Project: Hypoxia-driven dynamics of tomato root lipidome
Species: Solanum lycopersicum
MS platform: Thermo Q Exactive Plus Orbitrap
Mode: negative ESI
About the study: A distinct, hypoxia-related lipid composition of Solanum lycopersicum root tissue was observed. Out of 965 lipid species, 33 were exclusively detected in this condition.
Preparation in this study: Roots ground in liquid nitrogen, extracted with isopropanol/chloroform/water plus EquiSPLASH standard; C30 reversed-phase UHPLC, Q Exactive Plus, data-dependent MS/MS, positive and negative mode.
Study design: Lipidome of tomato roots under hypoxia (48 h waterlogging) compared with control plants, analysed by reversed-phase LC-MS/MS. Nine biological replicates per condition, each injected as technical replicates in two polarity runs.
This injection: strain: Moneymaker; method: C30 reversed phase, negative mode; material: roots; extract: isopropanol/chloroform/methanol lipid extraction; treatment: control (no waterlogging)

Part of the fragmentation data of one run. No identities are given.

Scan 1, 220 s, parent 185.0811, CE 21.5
m/z,INTENSITY
75.0849,0.05
92.9252,0.05
99.9247,0.08
116.9269,0.08
123.0799,0.10
125.0957,0.21
126.8902,0.06
127.8879,0.24
138.8895,0.54
139.8881,0.18
140.8985,0.18
141.0910,1.00
141.9036,0.20
156.8938,0.24
185.0813,0.77

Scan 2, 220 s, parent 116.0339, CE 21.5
m/z,INTENSITY
99.9243,1.00
100.9244,0.06

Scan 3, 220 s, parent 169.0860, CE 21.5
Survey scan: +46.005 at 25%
m/z,INTENSITY
71.0487,0.06
97.0646,0.06
125.0597,0.06
125.0958,1.00
134.8641,0.08
134.8934,0.29
169.0861,0.35

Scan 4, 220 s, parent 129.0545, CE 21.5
m/z,INTENSITY
84.9373,0.19
84.9839,0.20
85.0280,0.64
99.9242,1.00
101.0233,0.22
129.0544,0.29

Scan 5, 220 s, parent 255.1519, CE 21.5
m/z,INTENSITY
55.0368,0.05
59.0227,0.05
69.0056,0.06
115.8803,0.05
177.1313,0.05
219.8450,1.00

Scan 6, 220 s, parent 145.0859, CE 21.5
m/z,INTENSITY
99.9245,0.07
100.9322,0.80
101.9323,0.12
115.9194,1.00
116.9193,0.11
116.9272,0.05

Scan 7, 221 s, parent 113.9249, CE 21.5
m/z,INTENSITY
68.9942,0.14
69.9976,0.12
70.0285,0.01
97.9298,0.12
111.9093,0.01
113.9249,1.00

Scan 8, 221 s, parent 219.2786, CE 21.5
m/z,INTENSITY
70.9638,1.00

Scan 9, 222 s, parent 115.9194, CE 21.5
m/z,INTENSITY
99.9244,0.12
115.9194,1.00

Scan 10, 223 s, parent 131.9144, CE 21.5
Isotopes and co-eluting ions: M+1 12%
m/z,INTENSITY
99.9243,0.07
100.9322,0.06
115.9194,1.00

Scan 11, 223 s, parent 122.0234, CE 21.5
m/z,INTENSITY
70.5593,0.16
70.5637,0.15
94.0286,0.31
108.1727,0.04
122.0235,1.00

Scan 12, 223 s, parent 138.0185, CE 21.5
m/z,INTENSITY
99.9241,0.08
105.0838,0.06
108.0206,0.08
111.0074,0.08
138.0184,1.00

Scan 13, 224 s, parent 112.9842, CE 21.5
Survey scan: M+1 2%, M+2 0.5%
m/z,INTENSITY
68.9942,1.00
112.9842,0.09

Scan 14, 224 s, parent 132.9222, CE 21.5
m/z,INTENSITY
100.9322,0.10
115.9194,1.00
116.9196,0.05
132.9222,0.18

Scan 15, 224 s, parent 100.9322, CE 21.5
m/z,INTENSITY
70.4895,0.02
100.9322,1.00

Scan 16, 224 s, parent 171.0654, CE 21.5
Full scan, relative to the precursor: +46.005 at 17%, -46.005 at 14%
m/z,INTENSITY
57.9489,0.05
70.9601,0.14
70.9643,0.15
109.0641,0.07
111.0804,0.11
114.9323,0.07
122.0130,0.06
125.0959,0.05
127.0752,1.00
127.1115,0.12
134.8936,0.14
136.8899,0.11
171.0656,0.35

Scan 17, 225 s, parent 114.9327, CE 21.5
m/z,INTENSITY
68.9944,0.07
71.0674,0.06
97.9301,0.11
99.9243,0.98
114.9328,1.00

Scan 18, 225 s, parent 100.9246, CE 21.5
m/z,INTENSITY
99.9244,0.33
100.9031,0.01
100.9247,0.26
100.9322,1.00
100.9642,0.01

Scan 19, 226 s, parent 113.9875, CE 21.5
m/z,INTENSITY
52.0236,0.04
54.0290,0.04
68.9943,1.00
69.9976,0.76
76.0017,0.05
97.9299,0.88
113.9875,0.20

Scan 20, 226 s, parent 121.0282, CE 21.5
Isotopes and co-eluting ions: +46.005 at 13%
m/z,INTENSITY
70.8925,0.05
70.8968,0.05
94.0281,0.05
121.0281,1.00

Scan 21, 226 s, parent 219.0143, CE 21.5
m/z,INTENSITY
70.0826,1.00

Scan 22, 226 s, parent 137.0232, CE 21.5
m/z,INTENSITY
93.0332,0.85
93.0440,0.22
99.9243,0.24
108.8988,0.14
109.8962,0.14
137.0233,1.00

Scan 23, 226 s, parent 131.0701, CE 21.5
m/z,INTENSITY
71.0682,0.08
71.0729,0.08
71.0760,0.05
85.0643,0.12
87.0437,0.37
98.9378,0.06
99.9243,0.32
113.0230,0.08
113.9249,1.00
131.0702,0.24

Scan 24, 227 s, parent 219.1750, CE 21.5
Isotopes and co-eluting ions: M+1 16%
m/z,INTENSITY
70.0711,0.02
219.1750,1.00

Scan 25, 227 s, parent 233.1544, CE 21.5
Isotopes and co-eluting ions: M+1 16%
m/z,INTENSITY
83.0487,0.01
99.0077,0.01
188.9420,0.01
233.1544,1.00

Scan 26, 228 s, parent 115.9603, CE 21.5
m/z,INTENSITY
99.9243,1.00
100.9245,0.05
115.9618,0.05

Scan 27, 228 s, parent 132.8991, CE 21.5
m/z,INTENSITY
100.9322,0.08
115.9194,1.00
132.8993,0.04

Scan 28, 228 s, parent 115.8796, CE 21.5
m/z,INTENSITY
99.9243,1.00

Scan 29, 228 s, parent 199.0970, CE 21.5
m/z,INTENSITY
54.0740,0.10
71.0692,0.30
71.0740,0.18
71.0771,0.13
96.9249,0.22
97.9299,0.23
99.0072,0.09
99.9246,0.29
108.9254,0.11
110.9417,0.28
137.0962,0.10
152.9143,0.14
155.1069,1.00
156.8936,0.15
162.8382,0.21
164.8353,0.13
182.8586,0.14
199.0969,0.85

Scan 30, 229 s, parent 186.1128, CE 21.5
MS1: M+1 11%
m/z,INTENSITY
97.0647,0.02
99.9241,0.04
125.0959,0.60
127.8881,0.03
139.8881,0.03
142.0941,0.04
142.8970,0.03
158.8925,0.03
186.1127,1.00

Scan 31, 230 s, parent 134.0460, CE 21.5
m/z,INTENSITY
101.9322,0.07
116.9195,1.00
117.9173,0.15
134.0460,0.62

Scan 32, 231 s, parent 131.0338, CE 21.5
m/z,INTENSITY
85.0643,0.11
87.0436,0.29
98.9378,0.07
99.9242,0.34
113.0230,0.04
113.9249,1.00
131.0339,0.14

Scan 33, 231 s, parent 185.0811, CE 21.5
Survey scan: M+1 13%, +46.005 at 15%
m/z,INTENSITY
64.9435,0.05
97.0645,0.09
99.9241,0.12
123.0806,0.10
125.0963,0.17
127.8880,0.08
138.8891,0.08
140.8988,0.22
141.0910,1.00
141.9042,0.07
156.8940,0.24
185.0812,0.74

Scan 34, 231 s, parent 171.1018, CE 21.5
m/z,INTENSITY
109.0643,0.10
115.9196,0.06
127.0752,1.00
127.1118,0.10
136.8909,0.08
171.1020,0.79

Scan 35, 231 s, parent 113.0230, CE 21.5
m/z,INTENSITY
68.9943,1.00

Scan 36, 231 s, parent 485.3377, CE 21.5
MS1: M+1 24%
m/z,INTENSITY
53.9273,0.06
71.0696,0.18
71.0749,0.12
71.0780,0.09
111.0796,0.07
196.0378,0.09
212.8249,0.06
239.1545,0.07
240.9883,0.06
266.9716,0.06
288.2927,1.00
485.3378,0.96

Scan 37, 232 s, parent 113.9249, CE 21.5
m/z,INTENSITY
68.9943,0.12
69.9976,0.12
71.0123,0.01
97.9299,0.11
113.9249,1.00

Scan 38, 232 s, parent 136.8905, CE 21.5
m/z,INTENSITY
93.0331,0.06
99.9242,0.01
108.0205,0.01
136.8905,1.00

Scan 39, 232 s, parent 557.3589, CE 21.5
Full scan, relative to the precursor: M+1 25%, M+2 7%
m/z,INTENSITY
61.9303,0.05
268.0602,0.06
288.2605,0.04
288.2927,0.74
511.3184,0.08
557.3583,1.00

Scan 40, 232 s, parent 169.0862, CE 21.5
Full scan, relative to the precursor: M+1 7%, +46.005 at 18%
m/z,INTENSITY
71.0485,0.08
97.0642,0.05
125.0596,0.08
125.0959,1.00
134.8937,0.06
169.0859,0.35

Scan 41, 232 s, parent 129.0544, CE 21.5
m/z,INTENSITY
53.0236,0.06
68.9228,1.00
68.9270,0.44
69.0927,0.05
85.0280,0.23
99.9243,0.32
101.0230,0.06
129.0544,0.13

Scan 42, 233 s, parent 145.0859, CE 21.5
m/z,INTENSITY
99.9244,0.06
100.9322,0.88
101.9323,0.10
115.9194,1.00
116.9195,0.10
116.9273,0.06

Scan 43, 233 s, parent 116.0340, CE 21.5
m/z,INTENSITY
71.0689,0.05
99.9243,1.00

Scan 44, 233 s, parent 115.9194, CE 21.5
m/z,INTENSITY
99.9243,0.11
115.9194,1.00

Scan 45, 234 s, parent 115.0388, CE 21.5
m/z,INTENSITY
68.9940,0.04
97.9300,0.09
99.9243,1.00

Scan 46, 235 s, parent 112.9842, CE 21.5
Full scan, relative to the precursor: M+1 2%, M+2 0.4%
m/z,INTENSITY
68.9942,1.00
112.9843,0.10

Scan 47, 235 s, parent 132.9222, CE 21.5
m/z,INTENSITY
100.9322,0.09
115.9194,1.00
116.9194,0.05
132.9221,0.20

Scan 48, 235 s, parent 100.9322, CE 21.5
m/z,INTENSITY
99.9244,0.28
100.9019,0.01
100.9247,0.21
100.9322,1.00
100.9665,0.01

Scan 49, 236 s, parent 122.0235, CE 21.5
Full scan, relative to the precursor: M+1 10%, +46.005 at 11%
m/z,INTENSITY
51.9635,0.05
83.1103,0.05
94.0283,0.38
122.0232,1.00

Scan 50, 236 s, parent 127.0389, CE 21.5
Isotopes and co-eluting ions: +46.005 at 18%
m/z,INTENSITY
54.7076,0.20
70.4377,0.49
70.4418,1.00
73.3319,0.21
83.0485,0.74
92.2390,0.22
96.8460,0.22
102.1850,0.19
127.0385,0.30

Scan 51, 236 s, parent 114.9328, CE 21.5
m/z,INTENSITY
68.9942,0.07
71.0670,0.06
97.9299,0.10
99.9243,1.00
114.9327,1.00
